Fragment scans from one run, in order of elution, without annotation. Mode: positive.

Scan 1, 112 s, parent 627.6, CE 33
188.2, 8 | 193.1, 8 | 201.1, 5 | 211.2, 9 | 219.1, 100 | 220.0, 10 | 267.2, 2 | 285.2, 8 | 391.4, 8 | 447.7, 6 | 465.4, 8 | 544.4, 71 | 545.5, 19 | 570.4, 71 | 571.4, 21 | 584.5, 15 | 585.7, 6 | 596.5, 4 | 597.6, 2 | 609.7, 6

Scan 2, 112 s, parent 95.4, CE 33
93.9, 100

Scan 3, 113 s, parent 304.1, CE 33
111.0, 3 | 141.0, 23 | 185.0, 52 | 186.0, 4 | 199.2, 24 | 204.1, 2 | 257.1, 2 | 285.3, 3 | 286.3, 32 | 287.0, 100

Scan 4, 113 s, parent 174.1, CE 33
126.1, 10 | 127.1, 62 | 128.1, 100 | 155.1, 3 | 156.1, 5 | 157.1, 5

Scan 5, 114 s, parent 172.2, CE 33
124.0, 4 | 125.0, 29 | 126.0, 100 | 127.0, 74 | 154.0, 4 | 155.0, 6 | 156.1, 3

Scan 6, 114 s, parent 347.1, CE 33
127.1, 4 | 128.1, 4 | 172.1, 6 | 173.1, 90 | 174.1, 100 | 175.2, 5

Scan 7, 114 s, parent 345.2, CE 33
125.3, 3 | 126.1, 5 | 127.1, 5 | 128.0, 4 | 171.1, 38 | 172.1, 100 | 173.1, 84 | 174.1, 71

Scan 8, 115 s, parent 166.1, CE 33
120.0, 100 | 149.0, 4

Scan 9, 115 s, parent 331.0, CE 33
120.0, 10 | 166.1, 100

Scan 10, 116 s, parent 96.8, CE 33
55.0, 1 | 96.8, 100

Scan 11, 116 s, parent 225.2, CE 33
165.0, 2 | 178.3, 15 | 179.1, 100 | 180.1, 11 | 207.2, 7 | 208.1, 6

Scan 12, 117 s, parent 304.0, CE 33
111.0, 2 | 142.1, 6 | 199.0, 17 | 285.2, 3 | 286.8, 100

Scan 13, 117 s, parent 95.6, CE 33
94.9, 100 | 95.8, 71

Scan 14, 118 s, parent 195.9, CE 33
132.9, 2 | 150.1, 2 | 162.9, 12 | 164.0, 100 | 177.2, 5 | 178.0, 3 | 179.1, 3 | 181.6, 5

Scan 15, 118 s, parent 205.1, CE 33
148.9, 5 | 169.1, 10 | 170.0, 22 | 174.1, 3 | 186.1, 42 | 187.1, 100 | 188.1, 6

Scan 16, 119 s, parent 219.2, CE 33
131.9, 56 | 173.1, 90 | 174.1, 4 | 201.0, 100 | 202.0, 5

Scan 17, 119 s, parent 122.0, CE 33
104.9, 100 | 122.0, 28

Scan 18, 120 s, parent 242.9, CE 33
105.0, 5 | 122.0, 100 | 196.0, 2 | 211.2, 2

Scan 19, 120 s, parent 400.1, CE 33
121.9, 100 | 148.8, 3 | 204.8, 2 | 279.1, 32

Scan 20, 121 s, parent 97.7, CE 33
55.0, 1 | 68.9, 2 | 98.0, 100

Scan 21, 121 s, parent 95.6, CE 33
94.9, 100 | 95.8, 59

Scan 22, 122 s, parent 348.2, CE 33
124.9, 2 | 168.9, 100 | 179.9, 11 | 313.1, 6 | 329.2, 16 | 330.2, 7 | 330.9, 30

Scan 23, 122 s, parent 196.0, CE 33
88.9, 22 | 106.9, 3 | 122.0, 3 | 133.1, 27 | 151.0, 5 | 163.2, 17 | 163.9, 100 | 177.0, 17 | 178.0, 7 | 178.9, 3 | 181.7, 6

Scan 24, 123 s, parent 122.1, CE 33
104.9, 100 | 121.9, 26

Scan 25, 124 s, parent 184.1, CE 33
124.0, 20 | 165.1, 3 | 166.9, 100 | 168.0, 6

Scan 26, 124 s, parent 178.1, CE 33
69.8, 1 | 87.8, 1 | 101.0, 1 | 109.1, 1 | 118.0, 2 | 119.0, 1 | 120.0, 3 | 121.0, 2 | 122.1, 4 | 123.2, 2 | 130.8, 3 | 132.0, 4 | 133.0, 3 | 134.0, 2 | 135.1, 5 | 136.0, 2 | 137.1, 12 | 138.0, 2 | 144.9, 2 | 145.9, 8 | 146.9, 1 | 148.0, 5 | 149.2, 5 | 150.1, 17 | 151.0, 3 | 159.1, 8 | 160.1, 8 | 161.1, 14 | 162.1, 1 | 163.3, 1 | 163.9, 2 | 168.0, 1 | 176.2, 1 | 178.1, 100

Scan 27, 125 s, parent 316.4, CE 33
159.0, 4 | 175.9, 12 | 184.1, 3 | 216.2, 100 | 217.2, 9 | 260.2, 5

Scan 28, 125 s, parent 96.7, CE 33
68.8, 1 | 97.0, 100

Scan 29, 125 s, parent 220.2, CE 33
71.8, 2 | 89.9, 35 | 115.9, 4 | 174.2, 4 | 184.0, 24 | 202.1, 100 | 203.2, 4

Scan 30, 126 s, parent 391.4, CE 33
149.0, 21 | 162.0, 17 | 163.1, 6 | 167.0, 5 | 170.1, 4 | 188.0, 10 | 201.2, 3 | 219.1, 100 | 220.1, 13 | 279.0, 7 | 308.3, 4 | 334.4, 3 | 373.3, 3

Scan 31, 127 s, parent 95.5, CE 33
66.9, 1 | 77.0, 1 | 95.8, 100

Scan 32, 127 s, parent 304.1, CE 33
111.0, 2 | 199.1, 19 | 285.3, 4 | 286.2, 11 | 286.8, 100

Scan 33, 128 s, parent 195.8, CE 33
163.3, 28 | 163.9, 100 | 177.0, 5 | 178.0, 6 | 179.0, 4 | 181.8, 6

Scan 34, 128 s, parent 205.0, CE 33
149.0, 4 | 169.1, 9 | 170.1, 26 | 174.1, 3 | 186.1, 49 | 187.1, 100 | 188.1, 7

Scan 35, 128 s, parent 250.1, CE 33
83.9, 100

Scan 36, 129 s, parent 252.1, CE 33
83.9, 30 | 85.0, 16 | 235.0, 100

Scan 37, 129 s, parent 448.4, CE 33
259.2, 100 | 260.1, 18 | 277.3, 11 | 284.2, 41 | 285.2, 7 | 301.3, 84 | 302.2, 32 | 303.3, 3 | 319.2, 40 | 320.2, 5 | 385.1, 2 | 388.3, 9 | 389.5, 2 | 402.3, 6 | 406.4, 59 | 407.5, 10 | 413.2, 6 | 430.4, 64 | 431.3, 26 | 432.4, 4

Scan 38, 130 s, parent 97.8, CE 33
54.8, 3 | 68.9, 5 | 70.0, 1 | 97.9, 100

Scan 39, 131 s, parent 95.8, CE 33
94.9, 100 | 95.8, 87

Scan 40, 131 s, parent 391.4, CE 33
149.0, 24 | 162.0, 15 | 163.2, 3 | 165.2, 2 | 167.0, 6 | 170.0, 4 | 188.1, 10 | 201.2, 3 | 219.1, 100 | 220.2, 10 | 279.0, 6 | 308.2, 4 | 334.3, 7

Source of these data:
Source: Nicotiana tabacum
Strain: White Burley
Method: LC-MS positive ion mode, Thermo LTQ
Material: leaf
Dataset: M-CMV infected Nicotiana tabacum
